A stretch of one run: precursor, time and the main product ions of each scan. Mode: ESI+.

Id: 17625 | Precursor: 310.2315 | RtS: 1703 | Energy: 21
| MZ | Abundance |
| :--- | :--- |
| 310.2307 | 100 |
| 203.0855 | 95 |
| 207.1856 | 55 |
| 125.1072 | 31 |
| 55.0382 | 19 |

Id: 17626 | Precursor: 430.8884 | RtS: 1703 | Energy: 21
| MZ | Abundance |
| :--- | :--- |
| 203.0854 | 100 |
| 158.9642 | 76 |
| 430.8872 | 26 |
| 98.9842 | 24 |
| 292.9869 | 19 |
| 265.0559 | 16 |
| 66.9833 | 15 |
| 172.0385 | 14 |

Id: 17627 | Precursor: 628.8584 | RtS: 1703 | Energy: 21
| MZ | Abundance |
| :--- | :--- |
| 203.0853 | 100 |
| 442.4121 | 24 |
| 607.5858 | 18 |
| 113.9059 | 17 |
| 270.7340 | 16 |

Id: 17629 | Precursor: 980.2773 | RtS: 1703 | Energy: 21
| MZ | Abundance |
| :--- | :--- |
| 203.0852 | 100 |
| 980.2804 | 27 |
| 140.1048 | 20 |
| 127.0371 | 18 |

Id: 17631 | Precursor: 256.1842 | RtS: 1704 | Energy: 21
| MZ | Abundance |
| :--- | :--- |
| 256.1840 | 100 |
| 194.0093 | 12 |
| 202.0898 | 2 |
| 212.1464 | 1 |
| 184.8948 | 1 |
| 218.8233 | 1 |

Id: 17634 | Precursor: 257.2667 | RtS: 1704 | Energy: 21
| MZ | Abundance |
| :--- | :--- |
| 257.2670 | 100 |
| 190.0864 | 6 |
| 93.0954 | 5 |
| 89.9637 | 5 |
| 134.9441 | 5 |
| 161.0023 | 5 |
| 195.0122 | 5 |

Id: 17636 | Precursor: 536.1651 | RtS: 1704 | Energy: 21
| MZ | Abundance |
| :--- | :--- |
| 299.0609 | 100 |
| 536.1617 | 96 |
| 525.2289 | 50 |
| 281.0529 | 49 |
| 149.0444 | 46 |
| 111.0920 | 43 |
| 281.6972 | 39 |
| 498.9930 | 39 |
| 136.8884 | 39 |

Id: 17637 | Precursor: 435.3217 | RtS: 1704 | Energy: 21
| MZ | Abundance |
| :--- | :--- |
| 299.8036 | 100 |
| 92.3997 | 93 |
| 178.6129 | 93 |
| 179.3104 | 92 |
| 197.6787 | 90 |
| 115.3173 | 90 |
| 350.7803 | 90 |
| 50.3207 | 87 |
| 146.0225 | 87 |
| 60.3843 | 78 |

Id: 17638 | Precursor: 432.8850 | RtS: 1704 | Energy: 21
| MZ | Abundance |
| :--- | :--- |
| 98.9839 | 100 |
| 432.8860 | 86 |
| 240.8187 | 57 |
| 63.9294 | 51 |

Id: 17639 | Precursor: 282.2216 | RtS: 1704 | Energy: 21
| MZ | Abundance |
| :--- | :--- |
| 282.2222 | 100 |
| 203.0860 | 96 |
| 100.0659 | 15 |

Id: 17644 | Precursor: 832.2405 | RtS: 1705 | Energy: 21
| MZ | Abundance |
| :--- | :--- |
| 832.2395 | 100 |
| 355.0698 | 48 |
| 299.0620 | 15 |
| 415.0371 | 15 |
| 281.0511 | 11 |
| 221.0849 | 9 |
| 429.0886 | 9 |
| 359.0285 | 8 |
| 179.8571 | 5 |
| 513.8165 | 5 |

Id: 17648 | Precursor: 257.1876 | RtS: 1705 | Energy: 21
| MZ | Abundance |
| :--- | :--- |
| 257.1878 | 100 |
| 195.0120 | 11 |
| 153.8608 | 10 |
| 252.0356 | 9 |

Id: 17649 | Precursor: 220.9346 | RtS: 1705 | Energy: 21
| MZ | Abundance |
| :--- | :--- |
| 90.9767 | 100 |
| 162.1057 | 25 |
| 67.0233 | 24 |
| 134.1664 | 24 |
| 53.0526 | 23 |

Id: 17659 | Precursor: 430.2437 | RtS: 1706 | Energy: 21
| MZ | Abundance |
| :--- | :--- |
| 202.0768 | 100 |
| 158.9642 | 66 |
| 430.2431 | 48 |
| 98.9844 | 36 |
| 359.0287 | 26 |
| 140.1874 | 19 |
| 292.3076 | 18 |
| 68.9848 | 18 |
| 157.9671 | 18 |
| 142.0380 | 16 |

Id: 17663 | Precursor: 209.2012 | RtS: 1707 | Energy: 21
| MZ | Abundance |
| :--- | :--- |
| 209.2011 | 100 |
| 202.0774 | 9 |
| 149.0235 | 4 |
| 73.0045 | 2 |
| 81.9625 | 2 |
| 144.9897 | 2 |

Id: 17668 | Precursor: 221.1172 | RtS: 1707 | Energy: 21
| MZ | Abundance |
| :--- | :--- |
| 221.1175 | 100 |
| 202.0781 | 67 |
| 90.9769 | 44 |
| 203.0838 | 16 |
| 178.9112 | 13 |
| 82.9984 | 12 |
| 70.0657 | 12 |

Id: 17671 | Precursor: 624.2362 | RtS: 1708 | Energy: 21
| MZ | Abundance |
| :--- | :--- |
| 202.0778 | 100 |
| 624.2376 | 76 |
| 239.0946 | 36 |
| 295.1034 | 34 |
| 221.0842 | 34 |
| 203.0839 | 26 |
| 225.0435 | 23 |
| 523.0333 | 23 |
| 97.8864 | 23 |
| 313.9634 | 22 |

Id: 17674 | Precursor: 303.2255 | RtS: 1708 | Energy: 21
| MZ | Abundance |
| :--- | :--- |
| 202.0777 | 100 |
| 102.1277 | 57 |
| 203.0851 | 43 |
| 112.0165 | 21 |
| 114.0725 | 20 |
| 216.7606 | 20 |
| 88.8622 | 20 |
| 59.0758 | 19 |
| 180.9605 | 18 |
| 78.0009 | 17 |

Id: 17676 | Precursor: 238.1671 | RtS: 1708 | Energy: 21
| MZ | Abundance |
| :--- | :--- |
| 238.1672 | 100 |
| 202.0776 | 37 |
| 132.0892 | 29 |
| 131.0857 | 23 |
| 203.0821 | 7 |
| 202.7752 | 6 |
| 50.9390 | 6 |

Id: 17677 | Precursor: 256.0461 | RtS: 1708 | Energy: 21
| MZ | Abundance |
| :--- | :--- |
| 256.0456 | 100 |
| 194.0092 | 60 |
| 202.0772 | 31 |
| 112.0124 | 8 |
| 75.0817 | 8 |
| 60.9848 | 7 |
| 103.8977 | 7 |

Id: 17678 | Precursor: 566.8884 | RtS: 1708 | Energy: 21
| MZ | Abundance |
| :--- | :--- |
| 202.0777 | 100 |
| 170.1380 | 26 |
| 203.0817 | 24 |
| 263.7951 | 24 |
| 264.7831 | 22 |
| 327.7418 | 22 |
| 530.2922 | 22 |
| 218.2592 | 21 |

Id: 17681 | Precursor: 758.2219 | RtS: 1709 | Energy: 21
| MZ | Abundance |
| :--- | :--- |
| 758.2212 | 100 |
| 299.0618 | 31 |
| 359.0290 | 15 |
| 281.0513 | 14 |
| 355.0693 | 14 |
| 415.0358 | 11 |
| 429.0887 | 11 |
| 503.1071 | 10 |
| 149.0448 | 7 |
| 239.0943 | 7 |

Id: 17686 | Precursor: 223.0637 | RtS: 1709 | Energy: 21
| MZ | Abundance |
| :--- | :--- |
| 223.0636 | 100 |
| 149.0240 | 26 |
| 207.0335 | 24 |
| 69.8811 | 16 |
| 72.9994 | 16 |
| 219.9514 | 16 |
| 75.0158 | 15 |
| 174.0253 | 15 |
| 154.0601 | 14 |

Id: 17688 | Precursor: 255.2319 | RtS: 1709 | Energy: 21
| MZ | Abundance |
| :--- | :--- |
| 194.0095 | 100 |
| 255.2317 | 83 |
| 76.2841 | 29 |
| 156.2377 | 28 |
| 95.8829 | 28 |
| 121.5924 | 27 |
| 149.4523 | 25 |

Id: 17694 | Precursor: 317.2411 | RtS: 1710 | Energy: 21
| MZ | Abundance |
| :--- | :--- |
| 102.1278 | 100 |
| 277.7935 | 27 |
| 251.7327 | 23 |
| 71.0876 | 22 |

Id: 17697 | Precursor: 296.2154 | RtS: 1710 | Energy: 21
| MZ | Abundance |
| :--- | :--- |
| 296.2153 | 100 |
| 207.1856 | 35 |
| 125.1074 | 19 |
| 90.9767 | 14 |
| 94.0422 | 6 |
| 59.9698 | 5 |
| 107.0864 | 5 |
| 185.0272 | 5 |
| 229.9790 | 5 |
| 80.9474 | 4 |

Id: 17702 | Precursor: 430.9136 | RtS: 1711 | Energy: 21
| MZ | Abundance |
| :--- | :--- |
| 203.0850 | 100 |
| 158.9640 | 49 |
| 98.9840 | 25 |
| 294.8788 | 12 |
| 209.2069 | 11 |
| 155.8226 | 11 |
| 233.7326 | 9 |

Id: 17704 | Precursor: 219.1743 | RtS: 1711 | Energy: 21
| MZ | Abundance |
| :--- | :--- |
| 219.1744 | 100 |
| 157.9875 | 6 |
| 65.0175 | 5 |

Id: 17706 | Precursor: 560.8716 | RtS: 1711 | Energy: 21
| MZ | Abundance |
| :--- | :--- |
| 203.0854 | 100 |
| 158.9639 | 31 |
| 435.4397 | 17 |
| 167.2063 | 16 |
| 424.8976 | 14 |
| 204.2495 | 14 |

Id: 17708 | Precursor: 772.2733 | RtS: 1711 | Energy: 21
| MZ | Abundance |
| :--- | :--- |
| 203.0849 | 100 |
| 772.2744 | 49 |
| 325.3762 | 28 |
| 607.8204 | 22 |
| 424.3340 | 21 |
| 190.1887 | 20 |
| 314.3479 | 20 |
| 113.0342 | 18 |

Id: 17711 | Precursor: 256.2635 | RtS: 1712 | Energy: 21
| MZ | Abundance |
| :--- | :--- |
| 256.2634 | 100 |
| 194.0092 | 9 |
| 203.0860 | 6 |
| 133.0740 | 1 |
| 102.0987 | 1 |
| 51.0648 | 1 |
| 158.8841 | 1 |
| 235.1900 | 1 |
| 61.0066 | 1 |
| 173.0322 | 1 |

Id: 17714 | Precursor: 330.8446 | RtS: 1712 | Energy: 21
| MZ | Abundance |
| :--- | :--- |
| 330.8437 | 100 |
| 180.0587 | 83 |
| 141.8693 | 81 |
| 162.0283 | 74 |
| 122.0420 | 73 |
| 79.0717 | 72 |
| 247.8880 | 63 |
| 249.0732 | 63 |

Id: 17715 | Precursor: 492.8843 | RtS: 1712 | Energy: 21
| MZ | Abundance |
| :--- | :--- |
| 102.1276 | 100 |
| 158.9639 | 25 |
| 492.8822 | 11 |
| 201.8549 | 7 |
| 103.1308 | 6 |
| 380.0094 | 6 |
| 416.7298 | 6 |
| 185.8688 | 5 |

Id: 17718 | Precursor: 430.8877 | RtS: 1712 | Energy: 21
| MZ | Abundance |
| :--- | :--- |
| 203.0855 | 100 |
| 158.9641 | 70 |
| 98.9842 | 51 |
| 208.9529 | 26 |
| 209.8161 | 20 |
| 51.9728 | 18 |
| 361.0276 | 17 |
| 218.1118 | 17 |
| 98.1349 | 16 |
| 184.8391 | 15 |

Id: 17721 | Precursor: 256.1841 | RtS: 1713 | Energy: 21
| MZ | Abundance |
| :--- | :--- |
| 256.1842 | 100 |
| 194.0093 | 12 |
| 118.1526 | 2 |
| 64.9702 | 1 |

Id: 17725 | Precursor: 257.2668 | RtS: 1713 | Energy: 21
| MZ | Abundance |
| :--- | :--- |
| 257.2666 | 100 |
| 210.9150 | 8 |
| 134.1215 | 7 |
| 142.1805 | 6 |

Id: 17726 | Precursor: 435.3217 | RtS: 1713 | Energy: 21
| MZ | Abundance |
| :--- | :--- |
| 172.0357 | 100 |
| 214.7632 | 92 |
| 293.9284 | 89 |
| 312.1065 | 89 |
| 82.0240 | 88 |
| 258.8162 | 88 |
| 111.1219 | 87 |
| 139.0199 | 87 |
| 152.1946 | 85 |
| 76.0983 | 85 |

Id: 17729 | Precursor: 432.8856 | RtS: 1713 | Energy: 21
| MZ | Abundance |
| :--- | :--- |
| 203.0849 | 100 |
| 432.8830 | 31 |
| 70.0726 | 24 |
| 236.2724 | 22 |
| 98.9841 | 21 |
| 171.1009 | 21 |
| 392.1706 | 20 |
| 235.7433 | 20 |

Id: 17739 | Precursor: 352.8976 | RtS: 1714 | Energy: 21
| MZ | Abundance |
| :--- | :--- |
| 203.0851 | 100 |
| 80.9482 | 21 |
| 290.8986 | 18 |
| 239.0987 | 18 |
| 159.8933 | 16 |
| 60.9118 | 16 |

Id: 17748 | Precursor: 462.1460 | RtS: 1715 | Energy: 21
| MZ | Abundance |
| :--- | :--- |
| 203.0854 | 100 |
| 238.2045 | 16 |
| 149.0060 | 15 |
| 170.0693 | 14 |

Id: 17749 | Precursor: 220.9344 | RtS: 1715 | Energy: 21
| MZ | Abundance |
| :--- | :--- |
| 90.9767 | 100 |
| 50.0513 | 40 |
| 134.8512 | 37 |

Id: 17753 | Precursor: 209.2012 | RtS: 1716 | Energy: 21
| MZ | Abundance |
| :--- | :--- |
| 209.2011 | 100 |
| 203.0855 | 14 |
| 149.0233 | 2 |

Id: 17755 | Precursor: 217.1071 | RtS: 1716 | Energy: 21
| MZ | Abundance |
| :--- | :--- |
| 217.1075 | 100 |
| 203.0855 | 35 |
| 155.0703 | 17 |
| 173.0810 | 16 |
| 213.8790 | 6 |

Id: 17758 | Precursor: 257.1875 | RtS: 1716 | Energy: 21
| MZ | Abundance |
| :--- | :--- |
| 257.1873 | 100 |
| 196.0067 | 10 |

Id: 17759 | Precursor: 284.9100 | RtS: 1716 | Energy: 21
| MZ | Abundance |
| :--- | :--- |
| 164.9212 | 100 |
| 177.0797 | 98 |
| 265.1313 | 93 |

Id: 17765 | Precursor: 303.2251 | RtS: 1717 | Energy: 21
| MZ | Abundance |
| :--- | :--- |
| 102.1277 | 100 |
| 183.8876 | 40 |
| 261.3136 | 38 |
| 270.7414 | 35 |
| 51.9707 | 33 |
| 205.1940 | 33 |
| 249.9448 | 32 |
| 183.8757 | 31 |

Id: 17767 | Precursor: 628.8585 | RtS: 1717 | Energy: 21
| MZ | Abundance |
| :--- | :--- |
| 203.0850 | 100 |
| 158.9641 | 23 |
| 429.3280 | 19 |
| 376.3555 | 17 |
| 78.9394 | 17 |
| 359.0000 | 16 |

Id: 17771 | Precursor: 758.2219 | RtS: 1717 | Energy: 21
| MZ | Abundance |
| :--- | :--- |
| 758.2216 | 100 |
| 299.0616 | 33 |
| 359.0292 | 16 |
| 429.0885 | 16 |
| 415.0363 | 15 |
| 281.0510 | 14 |
| 355.0699 | 13 |
| 503.1059 | 10 |
| 239.0953 | 8 |
| 221.0844 | 8 |

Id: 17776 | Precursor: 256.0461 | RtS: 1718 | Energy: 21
| MZ | Abundance |
| :--- | :--- |
| 256.0458 | 100 |
| 194.0094 | 61 |

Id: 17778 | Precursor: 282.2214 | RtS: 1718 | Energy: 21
| MZ | Abundance |
| :--- | :--- |
| 282.2222 | 100 |
| 203.0855 | 96 |
| 86.9875 | 12 |
| 51.9095 | 12 |

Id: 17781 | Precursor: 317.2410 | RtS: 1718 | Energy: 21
| MZ | Abundance |
| :--- | :--- |
| 102.1279 | 100 |
| 208.0071 | 35 |
| 291.7554 | 34 |
| 309.7384 | 34 |
| 176.7897 | 31 |
| 141.1498 | 29 |
| 79.8715 | 29 |
| 180.8945 | 28 |

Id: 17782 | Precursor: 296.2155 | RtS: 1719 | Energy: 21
| MZ | Abundance |
| :--- | :--- |
| 296.2156 | 100 |
| 207.1860 | 44 |
| 125.1072 | 19 |
| 90.9766 | 15 |
| 202.0901 | 11 |
| 231.8407 | 8 |
| 171.7923 | 8 |
| 82.0279 | 7 |
| 113.9310 | 6 |
| 171.9765 | 6 |

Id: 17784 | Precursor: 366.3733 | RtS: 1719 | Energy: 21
| MZ | Abundance |
| :--- | :--- |
| 366.3732 | 100 |
| 283.2234 | 20 |
| 72.0601 | 17 |
| 60.0365 | 16 |
| 205.0584 | 14 |

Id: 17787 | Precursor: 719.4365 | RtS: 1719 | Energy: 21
| MZ | Abundance |
| :--- | :--- |
| 202.0774 | 100 |
| 122.0274 | 21 |
| 144.0813 | 19 |
| 466.0494 | 18 |
| 457.2063 | 18 |
| 354.3788 | 18 |
| 99.0415 | 17 |
| 244.2823 | 16 |

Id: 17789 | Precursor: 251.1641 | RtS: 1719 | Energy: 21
| MZ | Abundance |
| :--- | :--- |
| 251.1638 | 100 |
| 202.0776 | 96 |
| 98.9842 | 32 |
| 223.0747 | 28 |
| 203.0830 | 26 |
| 109.9314 | 25 |
| 162.2034 | 25 |
| 80.9939 | 24 |
| 72.9590 | 23 |
| 84.0238 | 22 |

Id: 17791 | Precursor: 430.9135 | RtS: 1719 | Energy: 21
| MZ | Abundance |
| :--- | :--- |
| 202.0774 | 100 |
| 158.9638 | 95 |
| 98.9841 | 29 |
| 361.0253 | 24 |
| 401.9776 | 17 |

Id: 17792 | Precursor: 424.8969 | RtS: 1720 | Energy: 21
| MZ | Abundance |
| :--- | :--- |
| 202.0774 | 100 |
| 158.9642 | 67 |
| 424.8958 | 33 |
| 288.9219 | 21 |
| 108.9993 | 14 |

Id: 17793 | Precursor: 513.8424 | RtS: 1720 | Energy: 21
| MZ | Abundance |
| :--- | :--- |
| 202.0779 | 100 |
| 150.8908 | 17 |
| 119.0078 | 14 |
| 459.0610 | 13 |
| 382.2233 | 13 |

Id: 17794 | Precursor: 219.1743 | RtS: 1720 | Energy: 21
| MZ | Abundance |
| :--- | :--- |
| 219.1742 | 100 |
| 202.0779 | 32 |
| 203.0851 | 7 |
| 214.2455 | 6 |
| 165.9402 | 6 |
| 64.0972 | 6 |
| 109.9525 | 6 |
| 72.8983 | 6 |
| 59.9957 | 6 |
| 118.1527 | 5 |

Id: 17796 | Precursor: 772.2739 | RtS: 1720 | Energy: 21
| MZ | Abundance |
| :--- | :--- |
| 202.0774 | 100 |
| 772.2702 | 40 |
| 225.0430 | 23 |
| 564.4553 | 22 |
| 624.9891 | 22 |
| 149.1407 | 21 |
| 101.8683 | 21 |
| 99.1030 | 19 |
| 271.3175 | 19 |

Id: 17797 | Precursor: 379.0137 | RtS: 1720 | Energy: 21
| MZ | Abundance |
| :--- | :--- |
| 202.0780 | 100 |
| 319.9636 | 21 |
| 117.0197 | 20 |
| 93.0835 | 18 |

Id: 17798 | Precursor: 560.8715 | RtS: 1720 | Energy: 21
| MZ | Abundance |
| :--- | :--- |
| 202.0776 | 100 |
| 158.9642 | 43 |
| 468.1961 | 25 |
| 482.0175 | 21 |
| 263.2188 | 20 |
| 488.5444 | 20 |
| 123.9973 | 19 |
| 203.9778 | 19 |
| 63.9394 | 17 |

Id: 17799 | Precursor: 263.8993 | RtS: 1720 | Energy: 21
| MZ | Abundance |
| :--- | :--- |
| 202.0780 | 100 |
| 203.0835 | 26 |
| 121.9912 | 17 |
| 202.0057 | 16 |

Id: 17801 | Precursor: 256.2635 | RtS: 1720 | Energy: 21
| MZ | Abundance |
| :--- | :--- |
| 256.2633 | 100 |
| 194.0091 | 8 |
| 202.0775 | 6 |
| 161.8914 | 1 |
| 101.0011 | 1 |
| 137.8171 | 1 |
| 145.0775 | 1 |

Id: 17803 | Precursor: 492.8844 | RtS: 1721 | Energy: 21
| MZ | Abundance |
| :--- | :--- |
| 102.1277 | 100 |
| 202.0778 | 38 |
| 158.9639 | 27 |
| 492.8818 | 15 |
| 89.1264 | 10 |
| 114.1562 | 8 |
| 458.3520 | 8 |
| 221.8608 | 8 |
| 269.9805 | 8 |
| 175.0901 | 8 |

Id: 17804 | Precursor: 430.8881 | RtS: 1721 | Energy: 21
| MZ | Abundance |
| :--- | :--- |
| 202.0777 | 100 |
| 158.9641 | 94 |
| 430.8866 | 39 |
| 203.0827 | 27 |
| 98.9841 | 24 |
| 304.8820 | 19 |
| 253.2611 | 19 |
| 415.7306 | 18 |
| 299.0562 | 18 |
| 207.0398 | 18 |

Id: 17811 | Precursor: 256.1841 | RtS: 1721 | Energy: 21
| MZ | Abundance |
| :--- | :--- |
| 256.1841 | 100 |
| 194.0093 | 13 |
| 129.9853 | 2 |
| 61.9976 | 2 |
| 218.8090 | 2 |

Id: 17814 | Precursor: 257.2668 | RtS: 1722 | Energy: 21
| MZ | Abundance |
| :--- | :--- |
| 257.2669 | 100 |
| 130.0887 | 6 |
| 95.9595 | 5 |
| 60.9092 | 5 |

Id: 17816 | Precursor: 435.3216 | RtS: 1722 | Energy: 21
| MZ | Abundance |
| :--- | :--- |
| 98.9842 | 100 |
| 305.1108 | 78 |
| 288.3061 | 69 |
| 125.9789 | 67 |

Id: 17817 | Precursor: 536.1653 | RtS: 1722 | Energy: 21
| MZ | Abundance |
| :--- | :--- |
| 536.1655 | 100 |
| 299.0619 | 69 |
| 333.6747 | 45 |
| 150.0596 | 38 |
| 443.0150 | 37 |
| 494.9237 | 37 |
| 494.9737 | 36 |
| 103.9838 | 34 |
| 194.2430 | 34 |
| 133.1218 | 33 |

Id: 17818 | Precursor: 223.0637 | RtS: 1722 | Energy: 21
| MZ | Abundance |
| :--- | :--- |
| 223.0637 | 100 |
| 149.0229 | 19 |
| 155.8730 | 19 |
| 145.8290 | 17 |

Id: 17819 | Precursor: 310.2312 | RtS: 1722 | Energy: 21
| MZ | Abundance |
| :--- | :--- |
| 310.2309 | 100 |
| 207.1853 | 30 |
| 125.1074 | 19 |
| 183.2130 | 16 |
| 208.9410 | 16 |
| 117.8389 | 14 |
| 55.9673 | 14 |

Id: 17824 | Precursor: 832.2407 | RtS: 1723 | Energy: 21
| MZ | Abundance |
| :--- | :--- |
| 832.2418 | 100 |
| 355.0698 | 68 |
| 299.0623 | 17 |
| 429.0891 | 13 |
| 281.0513 | 11 |
| 415.0360 | 11 |
| 221.0846 | 11 |
| 239.0959 | 9 |
| 359.0298 | 7 |
| 149.0449 | 6 |

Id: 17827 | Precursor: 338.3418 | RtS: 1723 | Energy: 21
| MZ | Abundance |
| :--- | :--- |
| 338.3417 | 100 |
| 56.0832 | 8 |
| 51.9000 | 8 |
| 62.8945 | 7 |

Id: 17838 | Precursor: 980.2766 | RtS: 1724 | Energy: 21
| MZ | Abundance |
| :--- | :--- |
| 980.2797 | 100 |
| 202.0901 | 60 |
| 839.5740 | 53 |
| 238.1647 | 53 |
| 796.8831 | 53 |
| 213.1721 | 43 |
| 432.0218 | 42 |
| 319.3564 | 40 |
| 199.2068 | 39 |

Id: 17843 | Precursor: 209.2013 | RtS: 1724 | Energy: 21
| MZ | Abundance |
| :--- | :--- |
| 209.2012 | 100 |
| 149.0231 | 3 |

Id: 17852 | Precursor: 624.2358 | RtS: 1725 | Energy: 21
| MZ | Abundance |
| :--- | :--- |
| 624.2369 | 100 |
| 221.0844 | 64 |
| 239.0946 | 63 |
| 295.1025 | 38 |
| 203.8568 | 35 |
| 369.1184 | 33 |
| 82.0907 | 32 |
| 611.2807 | 31 |
| 159.8434 | 31 |

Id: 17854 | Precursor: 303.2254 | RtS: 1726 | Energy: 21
| MZ | Abundance |
| :--- | :--- |
| 102.1278 | 100 |
| 51.9209 | 32 |
| 89.9889 | 27 |
| 249.1824 | 27 |

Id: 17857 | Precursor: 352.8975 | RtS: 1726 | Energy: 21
| MZ | Abundance |
| :--- | :--- |
| 203.0861 | 100 |
| 286.0870 | 24 |
| 87.9435 | 24 |
| 79.1036 | 21 |
| 237.7742 | 20 |
| 77.9699 | 19 |
| 249.2012 | 19 |

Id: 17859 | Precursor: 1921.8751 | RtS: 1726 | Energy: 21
| MZ | Abundance |
| :--- | :--- |
| 203.0853 | 100 |
| 655.4379 | 21 |
| 994.9067 | 21 |
| 1200.6669 | 20 |
| 449.7324 | 20 |
| 752.0500 | 19 |
| 332.2529 | 19 |
| 155.6944 | 18 |

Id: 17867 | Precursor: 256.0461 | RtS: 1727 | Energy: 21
| MZ | Abundance |
| :--- | :--- |
| 256.0460 | 100 |
| 194.0090 | 58 |
| 58.0134 | 8 |
| 143.0242 | 8 |
| 102.0912 | 8 |

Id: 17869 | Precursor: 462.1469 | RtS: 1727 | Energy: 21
| MZ | Abundance |
| :--- | :--- |
| 387.7664 | 100 |
| 83.9069 | 91 |
| 200.2114 | 88 |
| 60.9436 | 86 |
| 137.1082 | 85 |
| 71.8969 | 84 |
| 392.2227 | 82 |
| 346.4203 | 77 |

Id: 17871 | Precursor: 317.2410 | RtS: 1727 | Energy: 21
| MZ | Abundance |
| :--- | :--- |
| 203.0858 | 100 |
| 102.1276 | 88 |
| 283.1694 | 18 |
| 77.0245 | 17 |
| 170.8771 | 17 |
| 199.2137 | 16 |

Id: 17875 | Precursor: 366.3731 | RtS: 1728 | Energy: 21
| MZ | Abundance |
| :--- | :--- |
| 366.3723 | 100 |
| 325.9728 | 21 |
| 225.1793 | 20 |
| 358.2377 | 19 |
| 225.1208 | 17 |
| 245.9827 | 16 |

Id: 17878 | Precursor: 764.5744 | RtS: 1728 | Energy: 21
| MZ | Abundance |
| :--- | :--- |
| 579.2986 | 100 |
| 321.0252 | 88 |
| 434.4496 | 87 |
| 311.0193 | 79 |
| 226.8270 | 76 |

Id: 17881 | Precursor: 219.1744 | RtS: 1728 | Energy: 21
| MZ | Abundance |
| :--- | :--- |
| 219.1743 | 100 |
| 202.0898 | 11 |
| 69.0891 | 8 |
| 186.8779 | 8 |
| 103.0286 | 8 |
| 55.0561 | 7 |
| 205.8027 | 7 |
| 107.0524 | 7 |
| 153.9627 | 7 |
| 144.9614 | 7 |

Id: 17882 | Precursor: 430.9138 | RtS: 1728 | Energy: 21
| MZ | Abundance |
| :--- | :--- |
| 158.9641 | 100 |
| 98.9843 | 73 |
| 341.4195 | 31 |
| 162.9797 | 30 |
| 208.9527 | 30 |
| 82.0015 | 28 |
| 81.0197 | 27 |
| 60.0045 | 25 |

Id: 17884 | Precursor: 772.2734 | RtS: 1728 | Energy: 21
| MZ | Abundance |
| :--- | :--- |
| 772.2733 | 100 |
| 221.0843 | 37 |
| 281.8267 | 35 |
| 295.1039 | 34 |
| 692.9307 | 32 |
| 184.7907 | 30 |
| 287.7803 | 29 |
| 602.1309 | 27 |

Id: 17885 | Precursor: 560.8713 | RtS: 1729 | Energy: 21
| MZ | Abundance |
| :--- | :--- |
| 203.0852 | 100 |
| 551.8261 | 21 |
| 158.9641 | 19 |
| 106.9725 | 18 |
| 242.9106 | 18 |
| 253.1278 | 18 |
| 213.0464 | 18 |

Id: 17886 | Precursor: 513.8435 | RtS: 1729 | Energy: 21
| MZ | Abundance |
| :--- | :--- |
| 203.0855 | 100 |
| 173.1341 | 20 |
| 128.1287 | 19 |
| 140.9476 | 19 |
| 493.8193 | 19 |
| 131.1253 | 18 |
| 358.6826 | 18 |
| 427.0232 | 18 |

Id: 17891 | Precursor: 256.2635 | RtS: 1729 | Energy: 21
| MZ | Abundance |
| :--- | :--- |
| 256.2634 | 100 |
| 194.0092 | 10 |
| 203.0854 | 7 |
| 202.0682 | 1 |

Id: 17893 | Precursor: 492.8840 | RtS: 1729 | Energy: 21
| MZ | Abundance |
| :--- | :--- |
| 102.1277 | 100 |
| 203.0853 | 31 |
| 158.9640 | 26 |
| 286.2034 | 6 |
| 90.9526 | 6 |
| 81.1060 | 6 |
| 77.9479 | 6 |
| 70.1016 | 5 |

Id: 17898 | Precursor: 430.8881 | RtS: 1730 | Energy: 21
| MZ | Abundance |
| :--- | :--- |
| 203.0851 | 100 |
| 158.9643 | 78 |
| 98.9841 | 31 |
| 430.8887 | 25 |
| 208.9527 | 25 |
| 168.9644 | 21 |
| 304.8497 | 19 |
| 143.9182 | 16 |
| 70.9877 | 15 |

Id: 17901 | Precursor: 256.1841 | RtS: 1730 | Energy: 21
| MZ | Abundance |
| :--- | :--- |
| 256.1841 | 100 |
| 194.0094 | 12 |
| 73.9218 | 2 |
| 100.0317 | 2 |
| 244.2089 | 1 |

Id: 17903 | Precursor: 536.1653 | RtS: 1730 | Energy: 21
| MZ | Abundance |
| :--- | :--- |
| 536.1636 | 100 |
| 299.0617 | 93 |
| 415.0374 | 47 |
| 127.0485 | 42 |
| 91.0354 | 40 |
| 309.0920 | 33 |
| 349.7152 | 30 |
| 288.2556 | 30 |
| 218.7533 | 29 |

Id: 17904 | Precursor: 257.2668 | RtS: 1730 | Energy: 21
| MZ | Abundance |
| :--- | :--- |
| 257.2669 | 100 |
| 172.1158 | 7 |
| 218.9204 | 7 |
| 94.0456 | 7 |
| 234.2396 | 6 |
| 253.2412 | 6 |

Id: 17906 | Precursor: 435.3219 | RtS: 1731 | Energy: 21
| MZ | Abundance |
| :--- | :--- |
| 89.8332 | 100 |
| 73.6608 | 86 |
| 421.3010 | 83 |
| 52.0965 | 78 |
| 98.9841 | 78 |
| 103.2788 | 78 |
| 52.6257 | 75 |
| 218.6608 | 75 |
| 76.0722 | 71 |
| 252.7044 | 70 |

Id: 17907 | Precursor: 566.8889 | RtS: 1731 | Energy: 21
| MZ | Abundance |
| :--- | :--- |
| 293.1797 | 100 |
| 85.9015 | 98 |
| 225.7873 | 98 |
| 67.0271 | 96 |
| 316.9880 | 89 |
| 315.1131 | 87 |

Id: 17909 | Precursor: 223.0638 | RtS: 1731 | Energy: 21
| MZ | Abundance |
| :--- | :--- |
| 223.0638 | 100 |
| 203.0849 | 92 |
| 149.0235 | 23 |
| 77.0830 | 16 |

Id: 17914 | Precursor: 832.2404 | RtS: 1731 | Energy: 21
| MZ | Abundance |
| :--- | :--- |
| 832.2405 | 100 |
| 355.0703 | 61 |
| 203.0849 | 25 |
| 299.0624 | 20 |
| 221.0846 | 14 |
| 429.0883 | 12 |
| 281.0515 | 11 |
| 239.0958 | 10 |
| 415.0354 | 9 |
| 359.0288 | 8 |

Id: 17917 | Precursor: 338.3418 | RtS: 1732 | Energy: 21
| MZ | Abundance |
| :--- | :--- |
| 338.3418 | 100 |
| 202.0779 | 42 |
| 233.7465 | 8 |
| 157.8525 | 8 |
| 162.1365 | 7 |

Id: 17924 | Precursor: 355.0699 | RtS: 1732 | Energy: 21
| MZ | Abundance |
| :--- | :--- |
| 355.0694 | 100 |
| 202.0770 | 43 |
| 285.0094 | 19 |
| 73.0469 | 9 |
| 57.0313 | 9 |
| 86.0961 | 8 |
| 97.9097 | 7 |
| 107.9698 | 7 |
| 100.0017 | 7 |

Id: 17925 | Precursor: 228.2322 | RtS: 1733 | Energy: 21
| MZ | Abundance |
| :--- | :--- |
| 228.2322 | 100 |
| 202.0777 | 30 |
| 82.0839 | 5 |

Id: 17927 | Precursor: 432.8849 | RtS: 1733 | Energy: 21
| MZ | Abundance |
| :--- | :--- |
| 202.0778 | 100 |
| 432.8867 | 27 |
| 98.9840 | 22 |
| 428.0388 | 15 |
| 112.9567 | 14 |
| 370.3756 | 14 |
| 369.4355 | 14 |
| 245.2709 | 13 |

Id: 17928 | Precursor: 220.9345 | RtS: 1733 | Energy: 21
| MZ | Abundance |
| :--- | :--- |
| 202.0780 | 100 |
| 90.9766 | 45 |
| 163.9286 | 18 |

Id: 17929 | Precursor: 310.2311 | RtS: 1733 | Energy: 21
| MZ | Abundance |
| :--- | :--- |
| 310.2316 | 100 |
| 202.0778 | 94 |
| 207.1860 | 42 |
| 125.1074 | 19 |
| 102.1270 | 18 |

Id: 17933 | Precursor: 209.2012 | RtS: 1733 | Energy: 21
| MZ | Abundance |
| :--- | :--- |
| 209.2011 | 100 |
| 202.0778 | 10 |
| 177.7878 | 2 |
| 76.1058 | 2 |
| 136.9404 | 2 |
| 102.9094 | 2 |
| 149.0233 | 2 |
| 52.9241 | 2 |
| 173.1070 | 2 |
| 203.0846 | 2 |

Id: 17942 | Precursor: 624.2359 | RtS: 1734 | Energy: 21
| MZ | Abundance |
| :--- | :--- |
| 624.2363 | 100 |
| 295.1023 | 71 |
| 221.0848 | 59 |
| 200.1881 | 48 |
| 225.0435 | 47 |
| 182.8253 | 45 |
| 441.7707 | 45 |
| 97.9687 | 44 |
| 239.0950 | 43 |
| 299.2187 | 42 |

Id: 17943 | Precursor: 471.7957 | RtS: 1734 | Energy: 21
| MZ | Abundance |
| :--- | :--- |
| 64.6468 | 100 |
| 173.4815 | 85 |
| 154.6981 | 85 |
| 53.8794 | 83 |
| 88.9569 | 76 |

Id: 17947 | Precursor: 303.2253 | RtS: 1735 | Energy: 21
| MZ | Abundance |
| :--- | :--- |
| 102.1278 | 100 |
| 126.0932 | 34 |
| 254.2964 | 32 |
| 242.8992 | 30 |
| 55.0781 | 29 |

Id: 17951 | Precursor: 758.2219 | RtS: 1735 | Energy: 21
| MZ | Abundance |
| :--- | :--- |
| 758.2216 | 100 |
| 299.0620 | 32 |
| 359.0272 | 16 |
| 503.1068 | 13 |
| 355.0697 | 12 |
| 281.0515 | 11 |
| 429.0878 | 10 |
| 415.0352 | 9 |
| 239.0950 | 7 |
| 149.0451 | 6 |

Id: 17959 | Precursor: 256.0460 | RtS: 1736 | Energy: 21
| MZ | Abundance |
| :--- | :--- |
| 256.0456 | 100 |
| 194.0093 | 68 |
| 203.0849 | 40 |
| 151.0394 | 7 |
| 143.9795 | 7 |
| 98.8654 | 7 |

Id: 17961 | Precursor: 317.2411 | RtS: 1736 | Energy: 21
| MZ | Abundance |
| :--- | :--- |
| 102.1280 | 100 |
| 154.9367 | 29 |
| 142.8440 | 29 |
| 284.3354 | 27 |
| 62.9998 | 26 |

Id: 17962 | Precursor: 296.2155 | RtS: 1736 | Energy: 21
| MZ | Abundance |
| :--- | :--- |
| 296.2151 | 100 |
| 207.1854 | 42 |
| 90.9768 | 15 |
| 125.1072 | 15 |
| 125.1135 | 6 |
| 117.0091 | 6 |
| 143.9366 | 6 |
| 71.9859 | 5 |

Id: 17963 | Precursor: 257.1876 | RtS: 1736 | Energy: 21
| MZ | Abundance |
| :--- | :--- |
| 257.1877 | 100 |
| 131.0486 | 12 |
| 196.9756 | 10 |
| 61.9064 | 10 |
| 83.9778 | 10 |

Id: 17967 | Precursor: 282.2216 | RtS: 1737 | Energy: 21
| MZ | Abundance |
| :--- | :--- |
| 203.0855 | 100 |
| 282.2223 | 99 |
| 79.9061 | 16 |

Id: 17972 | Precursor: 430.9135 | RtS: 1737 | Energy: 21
| MZ | Abundance |
| :--- | :--- |
| 203.0853 | 100 |
| 158.9641 | 71 |
| 98.9841 | 35 |
| 208.9526 | 24 |
| 155.8331 | 17 |
| 331.1515 | 17 |

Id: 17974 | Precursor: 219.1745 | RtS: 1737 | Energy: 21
| MZ | Abundance |
| :--- | :--- |
| 219.1740 | 100 |
| 115.8482 | 9 |
| 94.1247 | 8 |
| 87.1231 | 8 |
| 144.9518 | 7 |

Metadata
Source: Homo sapiens; human cytomegalovirus
Instrument: Thermo Orbitrap Exploris 240
Study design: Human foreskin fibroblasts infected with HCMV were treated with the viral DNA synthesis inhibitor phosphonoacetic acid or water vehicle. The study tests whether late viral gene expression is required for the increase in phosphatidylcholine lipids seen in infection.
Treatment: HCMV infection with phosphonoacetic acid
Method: positive mode, reversed phase C18
Dose: 100 ug/mL
Strain: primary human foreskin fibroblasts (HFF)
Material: cultured primary fibroblast cells
Time: 72 hours post infection
Study: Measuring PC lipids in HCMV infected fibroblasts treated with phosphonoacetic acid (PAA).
